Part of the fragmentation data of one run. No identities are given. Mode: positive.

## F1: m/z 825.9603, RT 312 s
197.127/0.044
199.107/0.059
227.102/0.199
229.116/0.055
230.113/0.147
296.196/0.090
326.169/0.043
331.161/0.126
344.181/1.000
345.184/0.175
395.264/0.115
397.244/0.051
430.229/0.067
455.263/0.051
472.238/0.064
496.313/0.069
527.281/0.056
583.324/0.313
584.326/0.111
608.341/0.068
624.371/0.042
626.351/0.177
627.353/0.054
697.424/0.041
707.409/0.276
708.408/0.136
709.409/0.042
725.420/0.735
726.422/0.284
727.424/0.071

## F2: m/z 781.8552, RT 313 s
169.134/0.047
197.127/0.282
215.138/0.046
217.133/0.106
227.101/0.145
229.153/0.090
230.112/0.044
234.107/0.070
244.127/0.082
245.125/0.148
294.180/0.231
295.184/0.042
326.170/0.059
326.207/0.056
344.181/1.000
345.182/0.149
413.253/0.136
441.249/0.288
442.252/0.065
454.206/0.046
466.230/0.084
471.222/0.073
491.252/0.045
564.207/0.042
579.315/0.045
588.302/0.738
589.306/0.164
670.340/0.135
779.407/0.062

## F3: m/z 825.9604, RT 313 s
199.107/0.063
227.102/0.234
229.117/0.052
230.113/0.152
247.127/0.049
296.197/0.101
331.160/0.131
344.180/1.000
345.184/0.188
395.264/0.108
397.243/0.056
430.229/0.052
455.262/0.055
472.240/0.056
496.311/0.071
527.282/0.055
583.324/0.335
584.327/0.117
585.328/0.040
608.338/0.073
624.371/0.041
626.352/0.162
627.354/0.057
682.391/0.053
697.421/0.049
707.408/0.245
708.406/0.122
725.419/0.623
726.422/0.231
727.425/0.057

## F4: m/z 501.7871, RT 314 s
120.079/0.084
127.085/0.048
136.074/0.282
155.080/0.201
183.147/0.080
185.163/0.458
186.167/0.055
213.159/0.308
214.163/0.045
217.132/0.339
218.135/0.052
229.154/1.000
230.157/0.121
233.128/0.101
245.127/0.307
246.131/0.045
252.133/0.043
261.123/0.136
268.165/0.045
286.175/0.244
302.147/0.046
337.224/0.043
358.210/0.045
376.219/0.056
383.229/0.392
384.231/0.086
388.188/0.043
399.203/0.153
408.190/0.074
473.278/0.043

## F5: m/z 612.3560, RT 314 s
120.079/0.114
130.064/0.375
169.133/0.117
171.148/0.550
183.148/0.098
195.113/0.116
197.127/0.189
199.108/0.347
199.143/1.000
200.144/0.134
215.137/0.131
217.132/0.116
227.101/0.479
229.116/0.177
229.153/0.370
230.114/0.454
235.142/0.098
245.114/0.489
247.127/0.099
296.196/0.162
298.211/0.179
326.169/0.111
337.221/0.145
342.180/0.298
344.180/0.790
345.184/0.148
365.215/0.137
427.269/0.138
455.269/0.305
456.267/0.115
472.292/0.131
486.270/0.111
555.325/0.132
583.324/0.619
584.326/0.184
594.323/0.130

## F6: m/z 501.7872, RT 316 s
120.078/0.102
127.084/0.056
136.073/0.239
155.080/0.244
170.057/0.042
183.149/0.115
185.163/0.432
186.164/0.043
203.102/0.095
213.159/0.275
214.164/0.062
215.138/0.043
217.132/0.287
218.131/0.040
229.154/1.000
230.157/0.122
233.126/0.097
244.130/0.115
245.127/0.337
246.126/0.078
261.125/0.081
262.124/0.049
263.139/0.057
268.164/0.052
286.175/0.250
302.150/0.083
310.209/0.048
320.160/0.144
337.222/0.063
376.224/0.056
383.228/0.372
384.230/0.056
388.179/0.048
399.201/0.078

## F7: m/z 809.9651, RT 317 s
263.138/0.146
360.191/1.000
361.194/0.243
459.261/0.046

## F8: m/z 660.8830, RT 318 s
120.080/0.041
169.133/0.122
197.127/0.280
199.107/0.238
227.102/0.527
228.105/0.052
229.117/0.147
229.153/0.061
245.121/0.069
247.128/0.090
295.189/0.042
296.196/0.329
297.200/0.072
326.171/0.075
332.144/0.091
342.181/0.142
344.181/1.000
345.184/0.167
367.271/0.062
395.265/0.152
396.268/0.042
427.269/0.055
454.228/0.068
455.263/0.173
456.268/0.046
472.295/0.052
486.269/0.049
492.318/0.078
555.327/0.061
583.324/0.312
584.326/0.124

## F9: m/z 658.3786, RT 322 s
120.079/0.043
155.081/0.053
169.132/0.067
183.150/0.050
185.091/0.087
195.111/0.048
197.128/0.063
211.143/0.095
215.139/0.082
217.129/0.049
227.101/0.074
229.153/0.244
235.091/0.058
245.113/1.000
246.115/0.117
302.170/0.043
308.196/0.046
314.134/0.053
332.144/0.654
333.148/0.109
336.155/0.055
342.179/0.200
343.186/0.044
344.180/0.057
358.209/0.047
427.266/0.083
455.265/0.170
472.291/0.072
486.267/0.060
530.299/0.130
537.303/0.043
555.331/0.052
583.324/0.315
584.325/0.123
638.354/0.070
655.388/0.082

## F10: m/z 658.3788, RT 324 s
155.080/0.097
183.148/0.051
217.132/0.041
229.154/1.000
230.157/0.109
245.112/0.494
246.115/0.065
302.150/0.098
332.144/0.205
333.149/0.042
342.180/0.072
376.222/0.093
399.201/0.047
455.264/0.082
472.289/0.045
530.296/0.349
531.299/0.107
583.324/0.142
584.321/0.056

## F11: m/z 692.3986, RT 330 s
120.079/0.044
127.085/0.080
155.080/0.201
169.132/0.076
181.096/0.067
183.148/0.043
185.162/0.057
197.127/0.041
199.107/0.078
209.092/0.135
211.141/0.045
215.138/1.000
216.141/0.107
217.133/0.075
226.154/0.047
227.102/0.102
229.118/0.069
244.128/0.091
245.127/0.085
272.160/0.473
273.165/0.054
280.164/0.228
308.158/0.119
340.150/0.062
342.181/0.074
344.181/0.142
385.244/0.099
393.249/0.289
394.251/0.099
421.243/0.187
422.245/0.057
455.264/0.081
478.264/0.250
479.268/0.067
583.322/0.142
584.327/0.055

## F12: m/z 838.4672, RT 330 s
155.080/0.113
169.132/0.364
197.128/0.084
215.138/1.000
216.140/0.103
245.114/0.040
272.159/0.427
273.162/0.069
310.212/0.090
338.134/0.317
339.136/0.052
367.233/0.106
385.244/0.410
386.248/0.083
409.207/0.438
410.211/0.097
437.202/0.980
438.205/0.245
439.207/0.041
522.292/0.077
550.286/0.482
551.288/0.158
581.364/0.298
582.368/0.091
603.346/0.053
607.308/0.367
608.310/0.110
744.354/0.046
821.438/0.070

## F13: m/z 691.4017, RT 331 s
155.080/0.164
183.149/0.131
197.128/0.150
199.107/0.187
201.124/0.098
209.091/0.095
211.144/0.187
215.137/1.000
216.140/0.114
227.102/0.338
229.118/0.148
229.153/0.221
230.113/0.130
244.129/0.517
245.126/0.185
267.133/0.109
272.160/0.617
280.165/0.204
308.160/0.115
340.150/0.268
342.180/0.148
344.181/0.521
345.185/0.139
383.193/0.095
385.244/0.226
393.248/0.282
411.188/0.427
421.244/0.241
455.266/0.207
472.291/0.102
478.267/0.510
479.272/0.160
486.272/0.096
574.249/0.098
583.326/0.460
584.327/0.155

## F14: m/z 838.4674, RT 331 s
155.079/0.094
169.132/0.329
170.136/0.052
197.127/0.123
211.143/0.056
215.138/1.000
216.140/0.083
217.133/0.054
229.155/0.084
230.115/0.126
244.131/0.044
245.116/0.119
272.161/0.344
273.161/0.054
310.211/0.075
338.134/0.327
339.136/0.054
367.234/0.089
385.244/0.342
386.250/0.070
409.207/0.357
410.209/0.088
437.202/0.810
438.207/0.180
522.293/0.066
550.287/0.355
551.290/0.106
581.368/0.241
582.369/0.079
583.329/0.044
603.348/0.061
607.308/0.255
608.313/0.071
744.356/0.071
821.437/0.044

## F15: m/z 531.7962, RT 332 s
130.064/0.064
155.080/0.075
169.132/0.230
170.135/0.058
183.111/0.200
183.148/0.059
187.108/0.047
195.112/0.049
197.128/0.124
211.105/0.059
215.138/1.000
216.140/0.109
229.154/0.496
230.112/0.058
230.156/0.076
231.112/0.047
272.160/0.174
275.175/0.146
284.123/0.070
286.155/0.055
308.165/0.048
308.197/0.078
316.188/0.057
356.163/0.064
365.215/0.046
391.229/0.064
409.245/0.123
426.268/0.047
519.286/0.043

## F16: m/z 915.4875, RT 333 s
186.075/0.116
204.086/0.197
217.126/0.059
229.153/0.233
230.113/0.074
244.129/0.108
245.112/0.629
246.112/0.095
247.115/0.052
274.092/0.324
286.181/0.048
289.153/0.129
290.154/0.066
292.102/0.126
342.184/0.056
344.180/0.198
360.193/0.044
366.137/0.065
383.229/1.000
384.233/0.219
386.209/0.093
397.173/0.047
399.205/0.091
495.181/0.067
533.274/0.107
534.278/0.046
562.254/0.062
583.325/0.240
584.322/0.084
627.351/0.389
628.356/0.136
638.349/0.067
687.348/0.062
827.436/0.079
828.438/0.068
915.500/0.252

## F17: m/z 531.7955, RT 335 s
162.090/0.046
169.133/0.057
183.112/0.193
183.150/0.040
195.112/0.050
197.126/0.044
211.108/0.060
211.144/0.079
215.138/1.000
216.142/0.115
229.154/0.427
230.109/0.069
230.155/0.060
272.159/0.057
275.174/0.156
308.160/0.041
308.195/0.111
391.232/0.087
409.242/0.084
426.267/0.051
440.247/0.046
519.295/0.047

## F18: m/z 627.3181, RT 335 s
104.051/0.152
120.079/0.050
130.064/0.352
131.067/0.054
171.112/0.055
175.105/0.053
181.096/0.118
207.100/0.076
209.091/0.209
217.135/0.754
218.138/0.107
227.103/0.056
229.152/0.049
244.130/0.072
245.129/0.145
246.129/0.048
264.133/0.058
288.191/0.078
340.132/1.000
341.135/0.213
342.130/0.090
425.220/0.327
426.225/0.090
453.218/0.084
455.260/0.053
510.235/0.063
511.242/0.042
583.323/0.081
625.378/0.116

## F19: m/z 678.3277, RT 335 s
157.097/0.042
167.081/0.080
185.090/0.066
199.070/0.233
212.103/0.198
229.154/1.000
230.156/0.119
244.129/0.189
245.114/0.253
246.130/0.056
270.108/0.084
309.146/0.043
314.150/0.042
341.183/0.044
343.196/0.040
440.249/0.197
516.206/0.069
534.219/0.234
535.225/0.069
619.309/0.045
647.305/0.122
648.306/0.041

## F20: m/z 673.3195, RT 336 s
147.075/0.154
227.101/0.066
244.128/1.000
245.127/0.103
267.132/0.239

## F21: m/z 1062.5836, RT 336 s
204.083/0.098
215.139/0.293
229.153/0.306
230.111/0.275
244.127/0.275
245.110/0.370
261.119/0.087
274.092/0.096
280.207/0.098
292.104/0.094
308.162/0.103
308.193/0.185
316.128/0.089
326.207/0.102
344.181/0.153
367.231/0.107
391.235/0.102
409.242/0.366
426.231/0.091
440.243/0.114
444.239/0.104
519.293/0.185
527.280/0.103
537.302/0.232
583.323/0.142
594.328/0.143
610.360/0.127
620.354/0.118
638.350/1.000
639.347/0.174
834.464/0.124
848.451/0.265
849.459/0.132
852.482/0.774
853.491/0.373
854.480/0.120

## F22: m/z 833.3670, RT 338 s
136.075/0.095
185.091/0.088
225.122/0.062
229.153/0.048
260.123/1.000
261.126/0.115
340.149/0.325
341.152/0.054
383.191/0.162
411.186/0.451
412.191/0.106
423.186/0.056
546.254/0.044
574.250/0.087

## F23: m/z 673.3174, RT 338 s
147.075/0.219
227.103/0.074
229.151/0.048
244.128/1.000
245.130/0.144
267.134/0.212

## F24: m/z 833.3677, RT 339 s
136.074/0.111
185.091/0.108
197.126/0.052
225.123/0.070
229.153/0.064
244.128/0.046
260.123/1.000
261.127/0.132
326.206/0.099
340.150/0.344
341.153/0.049
383.192/0.169
411.187/0.442
412.188/0.086
423.185/0.064
574.248/0.083

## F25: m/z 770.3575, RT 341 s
213.086/0.067
229.155/0.065
230.112/1.000
231.115/0.094
244.126/0.044
312.188/0.071
329.097/0.287
329.181/0.051
330.098/0.056
414.184/0.070
442.181/0.300
443.185/0.070
541.246/0.051

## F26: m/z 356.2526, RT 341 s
98.096/0.118
116.032/0.053
126.091/0.073
129.063/0.064
132.100/0.093
134.042/0.056
140.141/0.077
141.063/0.049
149.069/0.051
154.157/1.000
155.078/0.048
155.159/0.092
197.127/0.766
197.165/0.490
198.131/0.063
211.180/0.437
227.032/0.048
239.174/0.103
243.170/0.962
244.174/0.188

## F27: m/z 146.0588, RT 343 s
117.057/0.753
118.063/1.000
119.068/0.114
143.071/0.052

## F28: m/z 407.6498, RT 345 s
107.049/0.105
120.079/0.131
136.074/0.099
141.067/0.081
148.074/0.219
152.106/0.072
181.098/0.093
197.127/1.000
198.132/0.107
204.137/0.589
205.139/0.140
213.158/0.131
215.139/0.136
225.122/0.130
231.114/0.094
238.078/0.101
247.084/0.256
247.143/0.124
261.160/0.164
289.144/0.079
293.148/0.499
294.148/0.106
306.131/0.071
307.104/0.081
317.079/0.108
324.119/0.071
341.129/0.220
342.132/0.323
364.136/0.348
376.090/0.070
396.112/0.078

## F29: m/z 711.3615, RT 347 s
120.079/0.057
195.111/0.056
209.092/0.070
212.102/0.052
212.138/0.097
226.117/0.090
229.153/0.271
230.113/0.067
244.128/0.061
259.093/0.049
278.150/0.067
294.181/0.054
296.161/0.053
314.136/0.050
323.172/0.199
331.161/0.221
332.162/0.050
391.232/0.080
395.229/0.051
410.205/0.043
411.186/0.064
419.226/0.076
428.213/1.000
429.215/0.237
430.220/0.049
440.249/0.073
526.266/0.076
534.220/0.061
575.281/0.059
599.318/0.116
617.329/0.078
673.335/0.181
674.340/0.069
698.388/0.166
699.390/0.073
709.313/0.130

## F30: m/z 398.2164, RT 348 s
102.053/0.095
130.049/0.046
130.065/0.055
133.060/0.135
185.164/0.045
197.127/0.602
198.128/0.092
212.099/0.055
213.085/0.282
215.138/0.188
225.121/0.194
227.174/0.219
228.177/0.058
230.113/1.000
231.116/0.082
243.135/0.140
329.181/0.048
347.153/0.050
354.164/0.099

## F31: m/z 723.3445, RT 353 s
146.079/0.054
167.079/0.043
183.148/0.045
212.101/0.225
229.154/1.000
230.156/0.149
280.200/0.088
289.102/0.196
343.194/0.052
360.139/0.166
379.195/0.091
439.291/0.230
440.249/0.403
441.252/0.091
534.220/0.182
535.220/0.059
561.336/0.041
647.304/0.080
673.282/0.045

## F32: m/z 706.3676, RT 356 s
136.075/0.053
183.147/0.064
213.084/0.070
217.133/0.050
229.154/0.081
230.113/1.000
231.115/0.117
245.125/0.062
252.133/0.041
312.154/0.110
337.221/0.192
338.224/0.042
365.216/0.242
366.219/0.068
383.228/0.240
384.231/0.058
399.202/0.060
411.223/0.430
412.224/0.093
574.290/0.112
594.323/0.188
595.324/0.070
609.337/0.126
610.341/0.054

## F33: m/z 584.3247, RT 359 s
102.053/0.255
120.080/0.112
136.074/0.128
141.099/0.055
181.097/0.073
183.110/0.075
183.145/0.089
197.127/1.000
197.162/0.077
198.129/0.152
199.108/0.139
201.126/0.068
209.091/0.058
213.124/0.059
215.137/0.225
225.122/0.216
226.122/0.078
227.103/0.173
229.154/0.453
231.112/0.077
231.169/0.191
243.131/0.091
245.113/0.362
246.117/0.073
263.138/0.141
293.150/0.203
310.177/0.061
321.142/0.098
326.170/0.162
338.164/0.116
344.183/0.102
354.164/0.288
360.191/0.102
421.247/0.064
439.261/0.072
440.247/0.060

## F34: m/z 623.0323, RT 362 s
229.154/0.080
269.934/0.045
289.947/0.045
290.926/0.064
331.953/0.110
351.961/0.081
393.970/0.179
395.966/0.047
413.977/0.143
415.971/0.121
455.987/0.179
457.986/0.073
475.993/0.216
477.988/0.356
478.992/0.058
540.005/1.000
541.008/0.093
558.016/0.291
559.015/0.043
623.033/0.913

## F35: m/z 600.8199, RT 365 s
136.074/0.131
155.080/0.175
183.147/0.205
186.120/0.076
211.143/0.312
212.148/0.049
217.134/0.265
229.153/0.939
230.157/0.111
233.128/0.047
235.141/0.060
245.129/0.304
247.118/0.379
248.127/0.052
261.123/0.080
263.140/0.079
266.147/0.099
275.113/0.246
276.114/0.050
284.157/0.080
286.175/0.261
294.145/0.134
312.154/0.230
326.206/0.170
337.223/0.062
340.137/0.046
360.192/0.160
361.195/0.049
372.167/0.105
383.228/1.000
384.229/0.254
399.202/0.127
411.222/0.363
412.231/0.072
530.299/0.050
562.270/0.050

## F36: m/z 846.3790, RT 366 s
215.138/0.133
216.096/0.232
217.080/0.237
227.100/0.164
228.132/0.191
229.152/0.340
230.113/0.201
234.106/0.671
244.128/0.167
245.112/0.722
324.155/0.184
329.173/0.106
344.178/0.134
347.191/0.154
360.190/0.102
437.238/0.136
478.200/0.137
551.285/0.166
573.291/0.190
577.266/0.100
583.329/0.109
594.177/0.139
595.273/0.343
638.339/0.096
653.314/0.162
665.253/0.098
670.342/1.000
671.343/0.530
675.237/0.149
693.252/0.414
694.255/0.218
708.356/0.208
757.375/0.264
806.330/0.160
837.403/0.167
844.428/0.124

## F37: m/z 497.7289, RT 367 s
116.069/1.000
117.071/0.075
120.079/0.117
136.074/0.409
147.074/0.087
154.084/0.070
183.146/0.096
185.057/0.202
198.085/0.080
211.139/0.058
229.153/0.193
230.079/0.092
231.059/0.079
233.126/0.438
233.163/0.070
234.130/0.090
244.091/0.316
244.126/0.071
248.089/0.146
259.104/0.069
260.089/0.072
261.121/0.157
279.136/0.093
284.124/0.081
294.151/0.065
313.115/0.057
328.117/0.074
331.125/0.110
341.108/0.058
342.092/0.085
359.118/0.258
376.185/0.121
391.164/0.106
443.158/0.103
461.169/0.090
478.198/0.069

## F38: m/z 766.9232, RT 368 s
169.133/0.227
197.127/0.083
199.106/0.123
215.139/0.053
227.102/0.328
229.117/0.059
229.154/0.129
244.129/0.063
247.128/0.061
292.126/0.055
296.195/0.059
310.138/0.165
326.172/0.057
342.180/0.119
344.180/1.000
345.185/0.205
381.210/0.344
395.262/0.056
409.207/0.797
410.213/0.188
427.269/0.048
455.265/0.153
456.270/0.057
472.290/0.057
480.279/0.212
481.284/0.088
492.309/0.048
508.276/0.938
509.277/0.337
520.311/0.066
555.323/0.062
583.324/0.701
584.327/0.227
607.345/0.397
608.349/0.112
682.391/0.104

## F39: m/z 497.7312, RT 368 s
98.059/0.127
116.069/1.000
120.078/0.230
136.074/0.502
137.076/0.076
147.075/0.106
155.079/0.081
159.093/0.083
185.057/0.156
188.071/0.084
216.097/0.175
229.153/0.506
231.063/0.188
231.114/0.095
233.129/0.596
233.167/0.108
244.094/0.270
244.128/0.133
245.127/0.159
248.084/0.229
260.092/0.188
261.125/0.177
262.101/0.135
279.132/0.181
313.119/0.115
341.108/0.170
342.101/0.117
346.139/0.080
359.116/0.350
360.124/0.093
376.187/0.130
391.157/0.186
396.190/0.082
456.172/0.106
457.170/0.084
478.194/0.255

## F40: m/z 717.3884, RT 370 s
169.131/0.052
197.127/0.065
229.152/0.063
244.129/0.048
245.112/1.000
246.116/0.166
296.193/0.047
310.138/0.110
342.180/0.073
381.213/0.179
409.208/0.418
410.210/0.080
455.264/0.126
480.279/0.108
508.276/0.423
509.278/0.121
555.329/0.047
583.321/0.404
584.323/0.154
607.346/0.176
608.349/0.049
682.391/0.044

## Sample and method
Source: Staphylococcus aureus
MS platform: maXis
Strain: JE2
Setting: anaerobic culture
Treatment: monoculture
Method: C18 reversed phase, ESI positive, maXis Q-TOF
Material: culture supernatant XAD16 extract
Medium: BHI liquid medium
Dataset: C.acnes and S.aureus BHI coculture Pos XAD
Keywords: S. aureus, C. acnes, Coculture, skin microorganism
